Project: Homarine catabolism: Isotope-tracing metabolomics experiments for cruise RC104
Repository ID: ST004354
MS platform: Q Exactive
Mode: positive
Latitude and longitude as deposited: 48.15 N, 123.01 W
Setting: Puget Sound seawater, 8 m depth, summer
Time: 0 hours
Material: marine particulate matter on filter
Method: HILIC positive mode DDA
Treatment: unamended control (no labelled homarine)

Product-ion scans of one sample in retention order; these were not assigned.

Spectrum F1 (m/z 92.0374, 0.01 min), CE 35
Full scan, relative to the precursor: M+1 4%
52.0190 100
65.0267 14
92.0375 9
66.0220 8
76.9247 3

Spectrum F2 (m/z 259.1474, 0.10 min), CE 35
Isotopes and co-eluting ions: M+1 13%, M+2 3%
215.1394 100
217.1586 42
231.1748 25
189.1637 17
213.1642 16
175.1116 16
57.0707 14
203.1068 13
189.0911 13
199.1483 11
142.8694 10
241.1588 10
178.9597 10
182.0427 10
230.1887 9
147.1173 9
203.2079 9
110.0492 9
130.1459 9
112.9335 8
180.1967 8

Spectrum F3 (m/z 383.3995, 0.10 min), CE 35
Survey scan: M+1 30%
193.1338 100
128.9538 31
313.1758 21
369.7125 12
365.2059 12
226.7596 12
168.8472 11
270.7101 11
112.8537 10
190.9572 9

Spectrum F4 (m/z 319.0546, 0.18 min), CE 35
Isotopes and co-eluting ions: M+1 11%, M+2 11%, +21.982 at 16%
234.0770 100
144.9930 25
112.0737 6
128.9539 6
314.1088 6
109.1015 4
291.0914 4
67.0548 4
81.0705 4
89.0003 4
296.0970 4
278.7610 4
227.9927 4
95.0860 4
127.8508 3
56.9386 3

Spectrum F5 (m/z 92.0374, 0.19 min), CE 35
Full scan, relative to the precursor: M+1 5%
52.0190 100
65.0267 15
92.0376 11
81.0505 7
62.9629 6
59.9680 6

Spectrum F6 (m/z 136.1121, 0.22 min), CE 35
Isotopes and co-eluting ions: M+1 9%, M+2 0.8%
136.1121 100
121.0889 2

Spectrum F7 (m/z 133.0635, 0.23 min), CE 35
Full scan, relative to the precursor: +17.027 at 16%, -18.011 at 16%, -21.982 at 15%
105.0703 100
118.9927 98
133.0640 91

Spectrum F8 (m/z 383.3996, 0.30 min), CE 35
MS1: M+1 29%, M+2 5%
193.1338 100
128.9536 42
313.1761 23
128.1444 18
72.8851 16
101.9382 14
244.9611 13
78.9285 12
131.1333 12

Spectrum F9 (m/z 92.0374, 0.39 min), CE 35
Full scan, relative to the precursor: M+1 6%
52.0190 100
92.0374 22
65.0267 17
89.8727 8

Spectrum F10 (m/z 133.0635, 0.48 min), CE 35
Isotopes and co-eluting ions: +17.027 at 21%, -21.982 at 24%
109.9491 100
89.1222 86
66.9028 80
71.0053 71
51.9010 67

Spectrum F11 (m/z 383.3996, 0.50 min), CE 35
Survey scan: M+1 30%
193.1336 100
313.1761 38
128.9534 25
365.2076 17
338.9504 13
165.1380 13
313.2330 12
58.9457 11
238.0784 11
108.8840 11
167.1653 10
76.9400 10
143.8779 10
81.0704 10
55.0469 9

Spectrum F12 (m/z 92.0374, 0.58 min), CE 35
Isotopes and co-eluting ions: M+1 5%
52.0190 100
65.0267 20
92.0374 14
66.0220 10
79.9253 9

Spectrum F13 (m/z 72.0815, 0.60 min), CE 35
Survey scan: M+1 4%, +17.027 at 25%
72.0815 100
55.0550 26
57.0580 9
56.0502 1

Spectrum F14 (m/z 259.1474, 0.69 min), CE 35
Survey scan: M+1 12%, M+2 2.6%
217.1585 100
219.0697 69
231.1746 59
219.0573 40
203.1797 39
161.0959 36
121.1010 35
171.1167 34
133.1012 33
213.1646 33
57.0706 28
242.7854 26
203.1070 26
86.1045 25

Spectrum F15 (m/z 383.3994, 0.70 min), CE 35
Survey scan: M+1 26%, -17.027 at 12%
193.1333 100
128.9538 34
313.1760 34
165.1388 27
69.9503 20
297.2321 20
133.9032 18
282.1476 17
76.8954 17
179.1494 17

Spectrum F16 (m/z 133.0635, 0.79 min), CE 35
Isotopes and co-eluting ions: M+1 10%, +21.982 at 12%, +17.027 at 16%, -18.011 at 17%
92.0498 100
88.0221 96

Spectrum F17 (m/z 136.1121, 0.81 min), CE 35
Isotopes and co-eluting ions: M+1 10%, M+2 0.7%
136.1122 100
121.0889 2

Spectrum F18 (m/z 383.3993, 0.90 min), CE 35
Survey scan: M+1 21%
193.1338 100
128.9538 39
313.1750 27
119.1105 14
341.3082 12
225.2119 11
84.0957 11
82.9645 11
100.9615 10

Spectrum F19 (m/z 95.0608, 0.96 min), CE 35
95.0609 100
72.0285 29
54.0347 16
67.0550 13
68.0503 11
53.9983 8
77.9926 8
71.0299 6

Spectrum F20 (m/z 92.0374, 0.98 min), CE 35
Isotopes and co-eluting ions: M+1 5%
52.0190 100
65.0268 26
92.0375 14
73.9949 9

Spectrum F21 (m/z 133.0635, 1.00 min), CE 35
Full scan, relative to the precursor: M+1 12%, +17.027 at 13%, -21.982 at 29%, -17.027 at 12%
123.6187 100
108.8863 100
79.3082 99
104.7442 98
123.6236 94
73.5579 91
54.5379 86
61.6512 86
75.7576 86
64.2329 84
73.6828 84
58.9716 84
63.1457 84
52.8085 83

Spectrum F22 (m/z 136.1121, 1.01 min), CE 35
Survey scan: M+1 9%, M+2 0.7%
136.1121 100
121.0888 2

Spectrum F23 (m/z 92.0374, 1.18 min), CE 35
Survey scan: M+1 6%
52.0190 100
65.0267 18
62.0045 8
66.0221 7

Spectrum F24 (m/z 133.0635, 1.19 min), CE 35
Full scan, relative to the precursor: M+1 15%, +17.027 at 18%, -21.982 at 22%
71.0687 100
75.1076 99
85.0465 97
55.0096 92
68.0926 90

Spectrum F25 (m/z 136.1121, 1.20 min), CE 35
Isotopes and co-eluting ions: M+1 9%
136.1121 100
121.0888 2

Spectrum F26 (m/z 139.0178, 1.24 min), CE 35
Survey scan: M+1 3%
56.9656 100
121.0400 70
94.0653 51
66.8876 51
111.0556 50
121.9426 46
92.0002 38

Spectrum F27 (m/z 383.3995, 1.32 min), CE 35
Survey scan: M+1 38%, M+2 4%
214.8569 100
59.0499 73
193.1334 52
117.0914 33
313.1758 27
128.9539 23
121.0288 20
367.2695 16
165.1382 14
165.8128 10
62.9825 10
213.0545 10
62.9846 10
260.7901 10
251.9433 9
193.7718 8
52.0712 8
70.0794 8
116.0792 7

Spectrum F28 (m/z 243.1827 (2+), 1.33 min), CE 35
243.1831 100
102.0918 99
226.1800 52
123.1170 38
302.1963 34
81.0707 17
218.0452 16
62.0608 13
144.9277 9
180.1747 8
218.0335 8
163.1485 7
303.1989 5
95.0862 5
87.3863 5
72.5526 5
144.0417 5
84.0815 4
103.0951 4
159.8608 4
372.6938 4
78.2203 4

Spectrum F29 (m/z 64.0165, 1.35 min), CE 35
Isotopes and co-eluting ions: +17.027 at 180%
64.0189 100
59.6384 34
50.7962 33
50.7833 31
50.4362 30

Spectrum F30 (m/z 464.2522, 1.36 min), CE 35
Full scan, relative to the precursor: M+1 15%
99.0445 100
59.0499 43
218.7772 29
367.2698 29
175.1324 13
128.9534 9
75.9626 8
55.0185 8
334.3837 8
166.0042 8
84.1154 8
75.9190 8
225.8087 8
399.3943 8
59.0485 7
155.8947 7
117.0155 7
154.0049 7

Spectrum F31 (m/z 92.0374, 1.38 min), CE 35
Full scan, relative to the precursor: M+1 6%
52.0190 100
65.0267 27
92.0374 12
80.0697 8
63.0630 7

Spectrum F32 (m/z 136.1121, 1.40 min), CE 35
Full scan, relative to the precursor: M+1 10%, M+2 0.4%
136.1121 100
121.0888 2

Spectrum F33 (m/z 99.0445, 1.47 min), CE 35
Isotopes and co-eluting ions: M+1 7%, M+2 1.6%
99.0445 100
55.0186 75
82.0657 3
57.0455 2
58.0658 2

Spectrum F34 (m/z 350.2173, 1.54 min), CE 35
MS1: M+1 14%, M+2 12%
287.1487 100
287.1650 53
151.0964 51
99.0446 48
241.1591 42
131.0853 39
330.3647 39
81.0704 38
211.0970 37
109.1012 36
79.0547 33
125.8697 31
89.0603 30
282.0019 29
66.0635 28

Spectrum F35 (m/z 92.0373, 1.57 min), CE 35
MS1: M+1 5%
52.0190 100
65.0267 20
92.0375 17
66.0219 7
51.9913 5

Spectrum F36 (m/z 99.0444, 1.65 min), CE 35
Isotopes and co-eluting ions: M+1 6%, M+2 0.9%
99.0445 100
55.0186 70
58.0659 2

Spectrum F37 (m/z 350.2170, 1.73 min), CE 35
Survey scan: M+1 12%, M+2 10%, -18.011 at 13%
287.1483 100
220.8530 72
120.0809 61
153.0547 44
220.8426 39
83.0498 38
171.8580 38
81.0705 37
136.1208 36
333.1700 34
113.0602 32
145.1013 32
169.0868 32
86.0968 30
271.2878 30
67.0386 30

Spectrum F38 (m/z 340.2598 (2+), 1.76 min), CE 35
114.0916 100
99.0445 36
340.2597 28
100.0478 11
331.2537 9
101.0484 9
96.0812 8
131.1180 7
209.1647 7
101.0601 5
322.2490 4
566.4269 4
113.1077 3
210.1123 3
114.0552 3
228.1588 3
69.0706 3
331.7554 3
115.0755 3
453.3428 2
277.1984 2
323.1599 2

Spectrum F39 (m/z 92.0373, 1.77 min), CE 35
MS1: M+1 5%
52.0190 100
92.0373 21
65.0267 18
72.8760 8
72.8813 7
69.8878 7
67.0665 7

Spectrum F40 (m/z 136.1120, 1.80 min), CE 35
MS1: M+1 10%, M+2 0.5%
136.1121 100
121.0888 2

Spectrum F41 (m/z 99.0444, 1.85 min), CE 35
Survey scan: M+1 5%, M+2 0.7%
99.0445 100
55.0186 74
58.0659 31
82.0657 2

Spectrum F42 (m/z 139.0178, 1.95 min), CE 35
56.9655 100
97.0651 93
121.0397 81
69.0342 61
121.1013 59
92.0589 59
129.8676 56
120.0318 54
91.0673 50

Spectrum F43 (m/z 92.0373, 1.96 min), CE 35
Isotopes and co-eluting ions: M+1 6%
52.0190 100
65.0266 27
92.0373 21
66.0220 8
79.9373 7
59.0390 6

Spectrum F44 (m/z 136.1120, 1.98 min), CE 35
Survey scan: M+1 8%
136.1121 100
121.0888 2

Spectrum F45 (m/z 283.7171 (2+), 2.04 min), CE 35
114.0916 100
283.7171 26
117.0548 17
274.7119 13
453.3432 12
96.0812 12
209.1648 12
89.0602 10
322.2486 8
113.1076 7
133.0861 5
435.3328 5
267.1438 4
340.2596 4
228.1593 4
115.0949 4
69.0706 3
227.1754 3
99.0445 3
275.2133 3
195.1228 3
226.1912 2

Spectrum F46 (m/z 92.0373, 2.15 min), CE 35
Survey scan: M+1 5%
52.0190 100
65.0267 19
92.0373 17
51.9445 7
73.0390 7

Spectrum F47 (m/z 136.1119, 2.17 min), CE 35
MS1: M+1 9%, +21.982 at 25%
136.1120 100
121.0887 2

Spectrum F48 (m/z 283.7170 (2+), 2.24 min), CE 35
114.0916 100
283.7171 25
453.3434 12
274.7118 12
96.0812 10
209.1648 10
113.1076 7
322.2486 7
133.0496 5
435.3328 5
117.0549 5
89.0602 5
69.0706 3
228.1595 3
115.0949 3
239.1385 3
227.1751 3
340.2590 3
216.7667 3
133.0861 3
226.1912 2

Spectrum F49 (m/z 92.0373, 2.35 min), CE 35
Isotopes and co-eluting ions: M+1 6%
52.0190 100
65.0266 18
92.0376 16
67.5003 8
83.2706 8
83.1836 7
73.4092 7
83.7211 7
67.5900 7
83.7310 7
70.3558 7
84.4531 7
60.4652 7

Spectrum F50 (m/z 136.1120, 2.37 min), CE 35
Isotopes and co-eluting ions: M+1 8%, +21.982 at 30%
136.1121 100
121.0888 2

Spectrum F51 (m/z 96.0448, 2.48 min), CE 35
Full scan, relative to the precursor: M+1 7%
96.0448 100
68.0502 3
79.0549 2
81.0578 1

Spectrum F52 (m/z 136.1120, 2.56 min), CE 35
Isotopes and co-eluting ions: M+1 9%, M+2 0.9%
136.1121 100
121.0887 2

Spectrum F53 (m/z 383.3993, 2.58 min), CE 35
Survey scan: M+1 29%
193.1335 100
114.0916 36
313.1760 33
365.2079 32
196.1694 18
276.1678 15
150.9420 14

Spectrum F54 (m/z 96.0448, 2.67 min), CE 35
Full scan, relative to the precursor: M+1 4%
96.0448 100
68.0502 2
81.0578 1
79.0548 1

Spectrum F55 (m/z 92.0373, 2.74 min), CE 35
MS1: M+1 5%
52.0190 100
65.0267 21
92.0374 14
66.0220 12
58.9725 5

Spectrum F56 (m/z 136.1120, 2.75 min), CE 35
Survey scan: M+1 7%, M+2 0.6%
136.1121 100
121.0889 2

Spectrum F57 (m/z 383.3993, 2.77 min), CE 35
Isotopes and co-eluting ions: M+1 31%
193.1335 100
128.9537 37
313.1761 37
114.0917 27
81.9407 19
67.0454 19
101.9287 18
53.0762 17

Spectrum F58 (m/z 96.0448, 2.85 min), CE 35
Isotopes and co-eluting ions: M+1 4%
96.0449 100
68.0502 2
79.0548 1
81.0579 1

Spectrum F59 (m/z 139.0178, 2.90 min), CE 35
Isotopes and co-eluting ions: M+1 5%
56.9655 100
121.0400 88
122.0963 42
111.0558 39
111.0919 38
96.0814 35

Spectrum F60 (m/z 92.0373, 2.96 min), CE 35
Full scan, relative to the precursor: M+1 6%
52.0190 100
65.0267 20
92.0373 9
88.0131 7

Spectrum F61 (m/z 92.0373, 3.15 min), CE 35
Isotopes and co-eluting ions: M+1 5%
52.0190 100
65.0268 26
92.0374 18
73.0327 10
73.0108 9
66.0220 8

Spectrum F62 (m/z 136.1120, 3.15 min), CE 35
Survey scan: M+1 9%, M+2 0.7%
136.1120 100
121.0887 2

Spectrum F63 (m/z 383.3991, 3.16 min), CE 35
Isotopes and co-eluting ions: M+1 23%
193.1335 100
219.7627 43
313.1759 24
365.2076 22
128.9534 21
364.8667 17
279.0116 15
147.8737 14
125.0448 14
62.9825 13
271.7227 13
176.0126 12
202.9642 12
96.8809 12
54.0643 12
64.0068 12
133.9050 11
102.9748 11
165.2053 11
